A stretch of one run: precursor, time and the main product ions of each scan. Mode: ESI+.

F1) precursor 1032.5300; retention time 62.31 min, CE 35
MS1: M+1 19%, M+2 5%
STRONG [> 40 %]: [773.647, 861.451, 863.587, 996.346, 1014.741]

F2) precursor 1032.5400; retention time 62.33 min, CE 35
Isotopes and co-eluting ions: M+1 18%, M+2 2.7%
MEDIUM [10–40 %]: [797.790, 966.315, 978.501]
STRONG [> 40 %]: [730.379]

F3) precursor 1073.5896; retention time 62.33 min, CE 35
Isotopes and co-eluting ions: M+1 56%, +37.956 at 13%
WEAK [≤ 10 %]: [895.635, 899.936]
MEDIUM [10–40 %]: [606.899, 707.416, 757.398, 1001.978, 1049.027]
STRONG [> 40 %]: [963.826]

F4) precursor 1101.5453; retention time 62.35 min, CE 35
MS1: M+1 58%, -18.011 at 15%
STRONG [> 40 %]: [294.357]

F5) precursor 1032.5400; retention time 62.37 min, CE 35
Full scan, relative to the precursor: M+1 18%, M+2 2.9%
STRONG [> 40 %]: [525.367, 904.519, 999.074, 1010.054]

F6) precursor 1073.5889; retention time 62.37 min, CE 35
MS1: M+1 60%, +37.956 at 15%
MEDIUM [10–40 %]: [505.560, 765.530, 1040.240, 1043.625]
STRONG [> 40 %]: [812.787, 1049.977]

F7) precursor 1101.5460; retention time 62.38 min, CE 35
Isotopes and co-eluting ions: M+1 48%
STRONG [> 40 %]: [888.082, 967.606]

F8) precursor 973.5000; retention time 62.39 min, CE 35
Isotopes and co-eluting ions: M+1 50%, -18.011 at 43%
MEDIUM [10–40 %]: [613.532]
STRONG [> 40 %]: [601.220, 630.539, 811.065, 841.186]

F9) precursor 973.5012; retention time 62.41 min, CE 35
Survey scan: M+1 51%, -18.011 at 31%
MEDIUM [10–40 %]: [437.056, 455.458]
STRONG [> 40 %]: [615.679, 630.754, 914.143]

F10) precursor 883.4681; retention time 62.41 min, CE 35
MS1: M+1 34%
WEAK [≤ 10 %]: [607.451, 725.545, 829.499]
MEDIUM [10–40 %]: [566.452, 606.420, 706.507, 746.187, 764.607, 828.534, 846.510, 847.626, 865.588]
STRONG [> 40 %]: [724.572, 864.527]

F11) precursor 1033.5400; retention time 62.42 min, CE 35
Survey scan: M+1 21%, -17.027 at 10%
MEDIUM [10–40 %]: [286.934, 503.832, 935.258]
STRONG [> 40 %]: [689.505]

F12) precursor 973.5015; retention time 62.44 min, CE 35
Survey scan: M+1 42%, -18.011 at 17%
WEAK [≤ 10 %]: [440.095, 610.765, 649.034, 938.340]
MEDIUM [10–40 %]: [455.158, 811.204, 855.298, 864.934]
STRONG [> 40 %]: [437.279, 613.317, 630.866]

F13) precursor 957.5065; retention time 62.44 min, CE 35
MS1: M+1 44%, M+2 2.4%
MEDIUM [10–40 %]: [692.279, 812.450, 897.429, 915.707]
STRONG [> 40 %]: [597.271, 869.845, 870.794, 878.720, 898.780, 899.800]

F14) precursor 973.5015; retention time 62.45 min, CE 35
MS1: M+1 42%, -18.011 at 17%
MEDIUM [10–40 %]: [317.247, 333.045, 438.429, 672.541, 944.385]
STRONG [> 40 %]: [456.415, 861.205, 962.414]

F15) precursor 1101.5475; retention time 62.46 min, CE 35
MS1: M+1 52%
STRONG [> 40 %]: [634.254, 721.313, 848.227, 997.613]

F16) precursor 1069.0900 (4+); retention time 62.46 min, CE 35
WEAK [≤ 10 %]: [987.594, 1983.820, 1996.028]
MEDIUM [10–40 %]: [1024.610, 1375.149, 1376.010, 1817.066, 1853.404, 1951.205, 1953.722, 1960.915, 1968.052, 1988.472]
STRONG [> 40 %]: [1944.938]

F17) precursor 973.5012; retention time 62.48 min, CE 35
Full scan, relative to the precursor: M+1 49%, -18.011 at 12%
WEAK [≤ 10 %]: [711.432]
MEDIUM [10–40 %]: [614.203, 647.468, 882.228]
STRONG [> 40 %]: [611.358, 733.469, 831.923, 937.960]

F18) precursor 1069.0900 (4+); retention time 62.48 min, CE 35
WEAK [≤ 10 %]: [1375.033, 1989.900]
MEDIUM [10–40 %]: [1024.508, 1376.050, 1480.578, 1881.416, 1968.597, 1969.356, 1975.124, 1978.005, 1997.417]
STRONG [> 40 %]: [1943.424, 1967.507, 1970.109]

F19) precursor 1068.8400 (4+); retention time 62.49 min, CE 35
WEAK [≤ 10 %]: [1005.964, 1902.732, 1943.962, 1976.763]
MEDIUM [10–40 %]: [1024.597, 1233.639, 1375.262, 1940.119, 1957.058, 1975.756, 1983.450, 1991.131]
STRONG [> 40 %]: [1967.315, 1995.416]

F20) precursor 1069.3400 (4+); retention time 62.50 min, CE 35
MEDIUM [10–40 %]: [1024.616, 1509.333, 1878.098, 1885.182, 1887.862, 1948.464, 1974.116, 1989.482, 1998.985]
STRONG [> 40 %]: [1941.565, 1950.826, 1972.686, 1995.662, 1997.723]

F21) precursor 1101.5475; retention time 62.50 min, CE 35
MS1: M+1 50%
MEDIUM [10–40 %]: [1002.298]
STRONG [> 40 %]: [492.592, 550.905, 781.860]

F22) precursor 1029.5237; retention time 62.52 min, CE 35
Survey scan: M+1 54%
STRONG [> 40 %]: [396.753]

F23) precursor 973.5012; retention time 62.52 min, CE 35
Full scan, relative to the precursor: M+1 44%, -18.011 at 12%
WEAK [≤ 10 %]: [455.125, 456.544]
MEDIUM [10–40 %]: [359.280, 685.074, 901.400, 902.830, 939.149]
STRONG [> 40 %]: [438.357, 631.125, 827.573, 915.979]

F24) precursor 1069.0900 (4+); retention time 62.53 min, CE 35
MEDIUM [10–40 %]: [987.315, 1089.929, 1181.115, 1187.208, 1324.312, 1375.198, 1375.827, 1480.617, 1932.196, 1942.751, 1948.723, 1980.433, 1989.573]
STRONG [> 40 %]: [1999.325]

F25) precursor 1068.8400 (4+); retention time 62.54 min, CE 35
WEAK [≤ 10 %]: [1024.577, 1233.123, 1480.059, 1480.812, 1510.226, 1864.904, 1966.425, 1974.988, 1983.643, 1998.614]
MEDIUM [10–40 %]: [1375.188, 1997.789]
STRONG [> 40 %]: [1962.248, 1977.889]

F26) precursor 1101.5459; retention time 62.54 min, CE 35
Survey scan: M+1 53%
STRONG [> 40 %]: [375.841, 733.397, 962.668]

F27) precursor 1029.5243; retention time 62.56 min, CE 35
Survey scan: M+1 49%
MEDIUM [10–40 %]: [738.600]
STRONG [> 40 %]: [461.723, 705.550, 1001.801, 1011.501]

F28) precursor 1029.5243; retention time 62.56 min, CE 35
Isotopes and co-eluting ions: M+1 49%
STRONG [> 40 %]: [423.353, 503.374, 660.739, 701.845, 882.515, 1012.457]

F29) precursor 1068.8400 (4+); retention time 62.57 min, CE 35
WEAK [≤ 10 %]: [987.397, 1024.575, 1952.392, 1959.424, 1969.351, 1977.111, 1996.581]
MEDIUM [10–40 %]: [1375.089, 1941.842, 1946.320, 1989.069, 1994.600, 1998.279]
STRONG [> 40 %]: [1980.638]

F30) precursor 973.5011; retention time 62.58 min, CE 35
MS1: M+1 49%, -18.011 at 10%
WEAK [≤ 10 %]: [597.380, 615.615, 705.089, 921.649]
MEDIUM [10–40 %]: [475.315, 599.382, 614.413, 915.580, 928.701, 936.925]
STRONG [> 40 %]: [461.362, 812.279, 959.207]

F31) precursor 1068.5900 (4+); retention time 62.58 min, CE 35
WEAK [≤ 10 %]: [1233.584, 1323.947, 1480.706, 1895.881, 1928.189, 1936.144, 1956.380]
MEDIUM [10–40 %]: [1374.810, 1957.083, 1964.385, 1981.776, 1985.539]
STRONG [> 40 %]: [1983.264, 1988.929]

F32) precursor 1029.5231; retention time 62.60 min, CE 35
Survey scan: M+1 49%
MEDIUM [10–40 %]: [460.669, 882.531, 910.927]
STRONG [> 40 %]: [1017.365]

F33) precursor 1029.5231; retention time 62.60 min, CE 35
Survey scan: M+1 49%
STRONG [> 40 %]: [836.566, 859.820, 884.465, 944.448]

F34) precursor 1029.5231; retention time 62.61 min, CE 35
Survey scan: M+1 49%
STRONG [> 40 %]: [968.154, 1013.143]

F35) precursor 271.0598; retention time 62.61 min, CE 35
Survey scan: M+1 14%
WEAK [≤ 10 %]: [133.032, 154.070, 187.072, 197.018, 244.187, 254.139]
MEDIUM [10–40 %]: [144.942, 148.970, 158.875, 225.089]
STRONG [> 40 %]: [152.972, 215.101, 243.108, 253.105]

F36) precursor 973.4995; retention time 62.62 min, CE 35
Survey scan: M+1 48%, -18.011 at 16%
WEAK [≤ 10 %]: [411.217]
MEDIUM [10–40 %]: [455.233, 471.943, 482.504, 549.933, 613.230, 633.463, 658.596, 705.092, 829.049, 837.721]
STRONG [> 40 %]: [439.514, 615.542, 650.100]

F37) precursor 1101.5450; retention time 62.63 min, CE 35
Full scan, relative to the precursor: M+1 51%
WEAK [≤ 10 %]: [513.681]
MEDIUM [10–40 %]: [672.867, 770.329]
STRONG [> 40 %]: [739.259, 1011.161, 1029.367]

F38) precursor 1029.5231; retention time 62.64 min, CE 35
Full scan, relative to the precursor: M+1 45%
STRONG [> 40 %]: [704.345, 836.342, 1012.669, 1014.370]

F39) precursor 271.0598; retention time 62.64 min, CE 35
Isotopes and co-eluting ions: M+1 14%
WEAK [≤ 10 %]: [153.904, 165.022, 187.002, 203.124, 216.039, 244.153]
MEDIUM [10–40 %]: [144.948, 149.016, 158.979, 225.069]
STRONG [> 40 %]: [152.885, 215.084, 243.022, 253.069]

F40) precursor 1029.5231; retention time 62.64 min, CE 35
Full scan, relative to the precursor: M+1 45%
MEDIUM [10–40 %]: [1013.755]
STRONG [> 40 %]: [394.271, 775.481, 804.652, 965.211]

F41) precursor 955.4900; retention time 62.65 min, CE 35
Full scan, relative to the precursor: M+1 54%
WEAK [≤ 10 %]: [869.742]
MEDIUM [10–40 %]: [611.459, 792.954, 819.782]
STRONG [> 40 %]: [804.224, 894.793]

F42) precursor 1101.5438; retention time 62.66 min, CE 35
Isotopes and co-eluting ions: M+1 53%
MEDIUM [10–40 %]: [603.137, 1072.121, 1073.911]
STRONG [> 40 %]: [643.325, 671.762, 701.129]

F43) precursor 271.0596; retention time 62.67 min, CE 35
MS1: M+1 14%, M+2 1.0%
WEAK [≤ 10 %]: [197.108, 216.117, 227.188, 244.087, 254.048]
MEDIUM [10–40 %]: [145.013, 148.989, 159.031, 187.043, 225.058]
STRONG [> 40 %]: [152.945, 215.121, 243.060, 253.069]

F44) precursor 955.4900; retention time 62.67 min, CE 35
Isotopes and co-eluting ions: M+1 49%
MEDIUM [10–40 %]: [453.106, 471.336, 593.293, 595.064, 731.475, 818.028, 826.484, 891.533, 897.495, 919.355, 921.197]
STRONG [> 40 %]: [405.741, 581.655, 877.007]

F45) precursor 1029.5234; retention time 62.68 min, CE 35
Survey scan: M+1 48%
MEDIUM [10–40 %]: [952.671, 1013.089]
STRONG [> 40 %]: [776.632]

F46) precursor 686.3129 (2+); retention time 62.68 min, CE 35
MEDIUM [10–40 %]: [314.332, 361.030, 370.167, 466.061, 478.536, 584.362, 607.749, 645.065, 887.143, 937.462]
STRONG [> 40 %]: [649.401, 668.332, 688.081, 1063.008]

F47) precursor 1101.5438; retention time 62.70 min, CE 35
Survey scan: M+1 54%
MEDIUM [10–40 %]: [588.992, 1033.268, 1039.161, 1041.935]
STRONG [> 40 %]: [1035.541, 1081.269]

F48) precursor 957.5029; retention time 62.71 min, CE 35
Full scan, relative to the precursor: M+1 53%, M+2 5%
WEAK [≤ 10 %]: [617.064]
MEDIUM [10–40 %]: [579.683, 593.165, 596.379, 633.263, 776.653, 794.871, 871.321, 897.795, 937.831]
STRONG [> 40 %]: [421.415, 439.340, 597.325, 615.119]

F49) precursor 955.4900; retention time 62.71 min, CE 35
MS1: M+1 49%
MEDIUM [10–40 %]: [297.210, 483.714, 561.385, 595.326, 599.693, 611.244, 630.408, 684.873, 707.650, 739.232, 895.652]
STRONG [> 40 %]: [594.288, 858.320, 909.490]

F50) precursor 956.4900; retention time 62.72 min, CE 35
MEDIUM [10–40 %]: [594.323, 920.792]
STRONG [> 40 %]: [546.275, 794.456]

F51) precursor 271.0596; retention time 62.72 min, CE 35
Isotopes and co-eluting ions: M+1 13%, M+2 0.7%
MEDIUM [10–40 %]: [144.879, 148.932, 149.948, 158.986, 186.964, 224.985, 253.052]
STRONG [> 40 %]: [152.928, 153.888, 215.049, 216.058, 243.062, 244.082, 254.087]

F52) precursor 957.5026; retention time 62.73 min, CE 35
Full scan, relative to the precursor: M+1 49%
WEAK [≤ 10 %]: [655.521, 809.806, 844.485, 912.949, 921.422]
MEDIUM [10–40 %]: [320.361, 421.316, 439.327, 579.450, 615.038, 636.931, 789.425]
STRONG [> 40 %]: [597.343, 795.234]

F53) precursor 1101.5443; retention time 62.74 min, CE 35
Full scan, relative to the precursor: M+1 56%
MEDIUM [10–40 %]: [530.589, 757.871, 1011.678]
STRONG [> 40 %]: [611.909, 702.082, 862.261, 1084.299]

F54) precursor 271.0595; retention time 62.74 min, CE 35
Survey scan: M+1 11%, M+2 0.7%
MEDIUM [10–40 %]: [144.945, 145.922, 149.083, 150.029, 160.049, 186.996, 253.057]
STRONG [> 40 %]: [152.915, 154.000, 215.012, 216.063, 243.083, 244.049, 254.131]

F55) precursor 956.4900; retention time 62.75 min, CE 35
STRONG [> 40 %]: [581.736, 594.118, 809.990, 893.248, 920.262]

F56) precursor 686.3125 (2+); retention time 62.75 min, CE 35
MEDIUM [10–40 %]: [309.017, 322.739, 597.506, 598.358, 650.333, 651.517, 654.272, 667.602, 668.376, 687.948, 1083.036]
STRONG [> 40 %]: [560.261, 649.132, 1293.851]

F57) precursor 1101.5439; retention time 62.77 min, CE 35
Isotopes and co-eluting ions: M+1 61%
STRONG [> 40 %]: [680.926, 1058.593]

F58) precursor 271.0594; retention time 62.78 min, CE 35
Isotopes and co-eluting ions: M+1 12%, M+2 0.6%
MEDIUM [10–40 %]: [144.952, 145.997, 149.002, 150.005, 159.011, 226.108, 253.101]
STRONG [> 40 %]: [152.890, 154.029, 215.064, 216.065, 243.008, 244.161, 254.178]

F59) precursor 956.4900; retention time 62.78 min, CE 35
WEAK [≤ 10 %]: [424.302]
MEDIUM [10–40 %]: [483.997, 593.122, 595.169, 679.594, 787.129, 912.479, 938.656]
STRONG [> 40 %]: [594.312]

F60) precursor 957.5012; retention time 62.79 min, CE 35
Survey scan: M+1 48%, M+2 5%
MEDIUM [10–40 %]: [283.114, 457.422, 594.356, 595.023, 616.289, 697.734, 737.584, 797.881, 824.125, 831.738, 923.714]
STRONG [> 40 %]: [599.607, 899.757, 913.741]

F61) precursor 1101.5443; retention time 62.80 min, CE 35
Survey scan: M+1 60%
MEDIUM [10–40 %]: [1058.938]
STRONG [> 40 %]: [565.345, 567.618, 825.568, 943.264]

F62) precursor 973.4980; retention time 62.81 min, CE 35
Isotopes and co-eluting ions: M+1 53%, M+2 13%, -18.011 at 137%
MEDIUM [10–40 %]: [437.075, 613.244, 631.084, 649.030, 667.130, 811.151, 875.594, 880.714, 926.344, 937.222, 960.764]
STRONG [> 40 %]: [455.178, 898.592, 948.386]

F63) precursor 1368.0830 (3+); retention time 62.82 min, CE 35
WEAK [≤ 10 %]: [1622.395, 1694.690, 1695.996, 1767.987, 1955.367, 1965.731, 1992.715]
MEDIUM [10–40 %]: [1901.746, 1914.487, 1972.166, 1983.340]
STRONG [> 40 %]: [1945.758, 1973.689, 1982.633]

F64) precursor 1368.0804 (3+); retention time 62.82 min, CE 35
MEDIUM [10–40 %]: [1622.438, 1634.270, 1696.084, 1867.887, 1871.555, 1909.536, 1962.618, 1969.047, 1975.720, 1981.685, 1990.855, 1998.218]
STRONG [> 40 %]: [1866.150, 1942.915]

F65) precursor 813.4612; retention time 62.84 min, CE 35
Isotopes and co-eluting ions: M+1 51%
WEAK [≤ 10 %]: [365.346, 403.457, 579.354, 599.733, 632.542, 700.413, 767.013]
MEDIUM [10–40 %]: [421.429, 439.143, 597.388, 796.329]
STRONG [> 40 %]: [457.226, 615.344]

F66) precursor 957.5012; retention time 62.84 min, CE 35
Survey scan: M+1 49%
WEAK [≤ 10 %]: [580.841, 632.857, 794.524]
MEDIUM [10–40 %]: [326.135, 594.383, 597.693, 634.321, 839.276, 899.748]
STRONG [> 40 %]: [440.300, 598.435, 615.893, 796.356, 912.900]

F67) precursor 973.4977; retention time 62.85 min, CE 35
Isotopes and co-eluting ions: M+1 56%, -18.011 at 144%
MEDIUM [10–40 %]: [324.895, 455.240, 720.405, 750.327, 919.414, 928.000]
STRONG [> 40 %]: [517.215, 613.333, 630.722, 726.622, 811.182, 936.707, 937.585, 940.595]

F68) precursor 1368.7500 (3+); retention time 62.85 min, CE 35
MEDIUM [10–40 %]: [1634.116, 1939.005, 1951.570, 1986.179, 1992.083]
STRONG [> 40 %]: [1516.932, 1622.088, 1767.641, 1847.588, 1909.064, 1931.494, 1983.251, 1985.562, 1996.006]

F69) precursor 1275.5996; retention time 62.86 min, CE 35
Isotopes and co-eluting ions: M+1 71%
STRONG [> 40 %]: [583.117]

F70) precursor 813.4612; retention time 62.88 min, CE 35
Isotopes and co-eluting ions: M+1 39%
WEAK [≤ 10 %]: [281.139, 351.345, 381.454]
MEDIUM [10–40 %]: [421.428, 439.329, 579.432, 597.341, 633.007]
STRONG [> 40 %]: [457.281, 615.326]

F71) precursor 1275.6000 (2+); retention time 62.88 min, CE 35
WEAK [≤ 10 %]: [1836.240, 1905.873, 1945.623, 1959.627, 1969.138, 1992.586]
MEDIUM [10–40 %]: [1872.830, 1907.802, 1941.674, 1951.921, 1966.590, 1979.091]
STRONG [> 40 %]: [1931.539, 1974.198]

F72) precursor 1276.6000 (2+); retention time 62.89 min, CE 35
WEAK [≤ 10 %]: [1726.966, 1923.844, 1932.780, 1956.361, 1959.925, 1969.278]
MEDIUM [10–40 %]: [1914.446, 1933.828, 1958.063]
STRONG [> 40 %]: [1982.807, 1997.427]

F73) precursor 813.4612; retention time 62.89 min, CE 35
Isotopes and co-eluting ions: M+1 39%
WEAK [≤ 10 %]: [245.240]
MEDIUM [10–40 %]: [421.340, 440.379, 458.364, 580.413, 597.418, 598.280, 632.831, 633.885, 745.052]
STRONG [> 40 %]: [439.244, 457.294, 615.355, 616.282]

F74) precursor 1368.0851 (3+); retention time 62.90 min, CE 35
MEDIUM [10–40 %]: [1343.286, 1622.689, 1939.348, 1943.126, 1944.195, 1947.994, 1955.986, 1974.754, 1978.779, 1981.276, 1986.174, 1990.273, 1997.925]
STRONG [> 40 %]: [1959.980]

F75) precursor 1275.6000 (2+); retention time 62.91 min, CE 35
MEDIUM [10–40 %]: [1807.271, 1953.722, 1978.384, 1988.826, 1997.475]
STRONG [> 40 %]: [1835.072, 1868.716, 1869.585, 1892.589, 1948.136, 1954.677, 1976.603, 1979.557, 1999.299]

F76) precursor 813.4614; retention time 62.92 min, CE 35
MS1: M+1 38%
WEAK [≤ 10 %]: [579.431]
MEDIUM [10–40 %]: [421.432, 597.482, 614.754, 632.982]
STRONG [> 40 %]: [439.435, 457.380, 615.433]

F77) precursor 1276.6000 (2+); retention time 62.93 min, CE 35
MEDIUM [10–40 %]: [1861.657, 1913.844, 1949.481, 1951.282, 1971.852, 1973.200, 1973.912, 1977.857, 1989.159]
STRONG [> 40 %]: [1880.665, 1899.421, 1943.927, 1958.271, 1962.308]

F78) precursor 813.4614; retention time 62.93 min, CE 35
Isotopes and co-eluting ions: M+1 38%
MEDIUM [10–40 %]: [352.184, 381.670, 421.662, 422.489, 457.373, 458.202, 598.297, 616.828, 634.102]
STRONG [> 40 %]: [439.383, 440.393, 597.281, 615.196, 616.216]

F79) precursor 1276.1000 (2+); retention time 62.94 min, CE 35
MEDIUM [10–40 %]: [1828.509, 1922.144, 1933.042, 1967.122, 1975.294, 1976.506, 1977.215, 1979.444, 1984.875, 1993.987]
STRONG [> 40 %]: [1947.763, 1966.142, 1988.960, 1998.022]

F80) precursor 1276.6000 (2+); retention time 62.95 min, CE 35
WEAK [≤ 10 %]: [1815.078, 1926.901, 1954.323, 1975.799, 1976.966, 1980.375, 1986.213, 1987.609, 1991.684, 1997.918, 1998.809]
MEDIUM [10–40 %]: [1955.211]
STRONG [> 40 %]: [1929.037]

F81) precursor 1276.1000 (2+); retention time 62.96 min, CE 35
WEAK [≤ 10 %]: [1857.175, 1875.524, 1942.320, 1988.843, 1990.213, 1992.735, 1994.460]
MEDIUM [10–40 %]: [1953.775, 1955.359, 1973.607, 1981.147]
STRONG [> 40 %]: [1963.251, 1969.099, 1993.833]

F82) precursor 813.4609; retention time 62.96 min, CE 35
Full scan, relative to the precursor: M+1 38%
WEAK [≤ 10 %]: [403.652, 597.307]
MEDIUM [10–40 %]: [421.398, 422.424, 439.498, 440.400, 475.066, 579.338, 598.539, 633.846]
STRONG [> 40 %]: [457.497, 458.322, 615.333, 616.281]

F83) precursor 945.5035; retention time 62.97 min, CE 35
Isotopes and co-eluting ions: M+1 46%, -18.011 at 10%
WEAK [≤ 10 %]: [765.146, 818.679]
MEDIUM [10–40 %]: [350.975, 423.422, 589.071, 597.176, 795.162]
STRONG [> 40 %]: [439.214, 457.358, 615.340]

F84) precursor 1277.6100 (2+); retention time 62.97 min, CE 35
MEDIUM [10–40 %]: [1784.352, 1901.643, 1927.590, 1928.476, 1936.396, 1943.056, 1970.554, 1990.282, 1992.770, 1999.084]
STRONG [> 40 %]: [1964.440, 1967.616, 1986.821, 1991.671]

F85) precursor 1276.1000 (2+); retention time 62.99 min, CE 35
MEDIUM [10–40 %]: [1671.992, 1777.961, 1920.337, 1944.416, 1969.716, 1980.022, 1983.139, 1994.425, 1998.326]
STRONG [> 40 %]: [1933.114, 1947.363, 1951.343, 1980.974, 1995.993]

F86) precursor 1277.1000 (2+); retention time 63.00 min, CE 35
MEDIUM [10–40 %]: [1670.380, 1885.381, 1906.696, 1918.589, 1958.110, 1982.111, 1987.659, 1990.641, 1992.969]
STRONG [> 40 %]: [1679.423, 1929.890, 1954.883, 1979.611, 1995.313]

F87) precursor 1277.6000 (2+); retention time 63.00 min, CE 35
MEDIUM [10–40 %]: [1671.468, 1894.820, 1897.827, 1924.009, 1935.447, 1945.849, 1971.211, 1996.694, 1999.274]
STRONG [> 40 %]: [1954.989, 1956.672, 1983.754, 1985.529, 1990.440]

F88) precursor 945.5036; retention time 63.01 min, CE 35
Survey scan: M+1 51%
WEAK [≤ 10 %]: [478.139, 535.234, 553.445, 579.440, 589.201, 633.225, 764.672]
MEDIUM [10–40 %]: [571.206, 597.355, 747.138]
STRONG [> 40 %]: [421.467, 439.396, 457.381, 615.299]

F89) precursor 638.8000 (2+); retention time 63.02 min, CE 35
STRONG [> 40 %]: [585.239, 603.295, 620.864, 843.558]

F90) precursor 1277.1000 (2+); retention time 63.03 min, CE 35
WEAK [≤ 10 %]: [597.295, 598.161, 616.256, 1922.438, 1943.842, 1992.677]
MEDIUM [10–40 %]: [615.245, 1924.370, 1941.138, 1951.469, 1989.429]
STRONG [> 40 %]: [1883.218, 1990.527, 1991.325]

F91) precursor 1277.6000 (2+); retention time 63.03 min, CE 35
WEAK [≤ 10 %]: [1962.403]
MEDIUM [10–40 %]: [1860.061, 1904.948, 1916.852, 1949.832, 1960.127, 1972.096, 1984.302, 1985.317, 1988.344, 1996.912]
STRONG [> 40 %]: [1898.922, 1966.140, 1995.679]

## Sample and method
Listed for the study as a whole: food metagenome, blank sample
MS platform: LTQ-FT (Thermo Fisher Scientific)
Sample: food: Tofu; organism: food metagenome
Data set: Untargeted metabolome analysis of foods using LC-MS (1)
